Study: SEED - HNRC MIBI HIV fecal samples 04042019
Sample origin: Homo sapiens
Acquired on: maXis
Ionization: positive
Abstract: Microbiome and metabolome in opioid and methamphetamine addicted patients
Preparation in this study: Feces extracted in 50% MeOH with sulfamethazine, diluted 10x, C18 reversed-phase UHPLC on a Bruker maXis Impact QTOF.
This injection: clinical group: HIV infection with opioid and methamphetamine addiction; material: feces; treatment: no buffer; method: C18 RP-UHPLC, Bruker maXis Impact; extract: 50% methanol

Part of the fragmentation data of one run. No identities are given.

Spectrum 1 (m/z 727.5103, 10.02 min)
>25%: 727.510. 5-25%: 132.989, 184.072, 216.922, 226.948, 443.348, 685.436, 725.465, 725.802. <5%: 80.949.

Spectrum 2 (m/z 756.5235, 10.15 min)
>25%: 756.527. <5%: 184.892, 216.921, 226.947, 578.516, 699.495, 745.990.

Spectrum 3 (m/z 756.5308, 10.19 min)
>25%: 756.526. <5%: 184.888, 206.892, 216.921, 226.953, 284.814, 741.160.

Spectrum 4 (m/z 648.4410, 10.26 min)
>25%: 648.440. 5-25%: 590.513, 592.526. <5%: 198.862, 206.895, 216.923, 380.247, 591.504, 645.486.

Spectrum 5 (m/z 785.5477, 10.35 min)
>25%: 785.550. 5-25%: 80.948, 216.922, 782.188, 783.189. <5%: 158.964, 759.500, 781.760, 783.508, 783.843.

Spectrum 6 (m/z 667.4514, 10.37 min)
>25%: 667.455. 5-25%: 208.888, 311.296. <5%: 226.949.

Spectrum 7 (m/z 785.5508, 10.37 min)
>25%: 785.549. 5-25%: 184.890, 782.185, 783.174, 783.844. <5%: 80.949, 216.926, 618.464, 731.168, 760.519.

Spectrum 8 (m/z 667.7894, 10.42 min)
>25%: 667.452, 667.788, 668.121. 5-25%: 667.691. <5%: 667.112, 667.349, 667.593, 667.943, 668.197.

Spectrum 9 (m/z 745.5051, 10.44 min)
>25%: 745.506. 5-25%: 216.922, 226.952, 342.770, 667.801.

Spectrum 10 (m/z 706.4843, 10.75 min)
>25%: 706.483. 5-25%: 80.948, 132.988, 216.922, 226.946, 686.802, 687.135. <5%: 232.892, 686.122, 687.802.

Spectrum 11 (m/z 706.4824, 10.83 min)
>25%: 706.483. <5%: 200.952, 226.953, 703.502.

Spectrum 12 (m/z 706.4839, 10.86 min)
>25%: 706.483. <5%: 158.959, 200.956, 216.923, 226.954, 551.327, 607.396, 608.398, 663.452, 664.453.

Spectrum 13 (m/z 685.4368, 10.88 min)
>25%: 685.436. <5%: 685.701.

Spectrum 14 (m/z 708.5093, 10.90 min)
>25%: 706.148, 706.483, 706.818. 5-25%: 495.265, 551.328, 607.390, 663.452. <5%: 496.271, 552.331, 664.461.

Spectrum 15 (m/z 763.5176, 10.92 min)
>25%: 101.071. 5-25%: 102.074, 216.922, 226.950, 706.154, 706.486, 706.822, 707.149.

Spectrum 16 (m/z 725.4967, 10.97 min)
>25%: 685.436, 686.441, 725.494. 5-25%: 226.950, 687.450. <5%: 216.921, 706.485, 721.969, 722.477, 722.723.

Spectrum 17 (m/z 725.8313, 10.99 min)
>25%: 685.436, 686.441, 725.831. 5-25%: 226.952, 687.446, 722.479. <5%: 158.963, 706.490, 711.216, 722.226.

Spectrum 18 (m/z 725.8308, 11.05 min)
>25%: 725.831. 5-25%: 685.434, 686.441. <5%: 158.965, 226.952, 687.443, 710.973, 722.229, 722.475, 722.724.

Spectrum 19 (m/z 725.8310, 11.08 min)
>25%: 725.829. 5-25%: 685.437, 686.443, 722.229. <5%: 216.922, 226.951, 687.443, 722.479, 722.735, 723.004.

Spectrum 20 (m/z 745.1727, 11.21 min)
>25%: 745.179. 5-25%: 226.950, 725.495, 725.832, 726.234, 727.165.

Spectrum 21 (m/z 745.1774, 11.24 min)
>25%: 745.179. 5-25%: 216.921, 226.951, 725.483, 726.168.

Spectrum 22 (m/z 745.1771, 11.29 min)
>25%: 745.179. 5-25%: 216.922. <5%: 218.922, 226.952.

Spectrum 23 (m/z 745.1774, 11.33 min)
>25%: 745.176. <5%: 226.951, 409.267, 438.288, 559.516, 725.982.

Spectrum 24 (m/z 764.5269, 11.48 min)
>25%: 762.253, 764.521. 5-25%: 158.963, 226.952, 745.175, 762.737, 762.777.

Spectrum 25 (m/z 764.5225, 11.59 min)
>25%: 764.523. 5-25%: 226.951, 762.260, 762.508. <5%: 186.123, 744.852, 762.000, 762.757.

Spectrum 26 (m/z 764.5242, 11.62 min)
>25%: 764.523. 5-25%: 762.255, 762.501, 762.753. <5%: 226.951, 409.264, 743.479, 751.000, 761.995, 763.006.

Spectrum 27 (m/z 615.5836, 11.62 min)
>25%: 615.580. <5%: 559.519.

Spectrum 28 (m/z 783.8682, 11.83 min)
>25%: 783.870. 5-25%: 226.950, 782.193. <5%: 764.202, 781.206.

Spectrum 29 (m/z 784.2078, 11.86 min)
>25%: 784.206. <5%: 409.269, 744.254, 781.192.
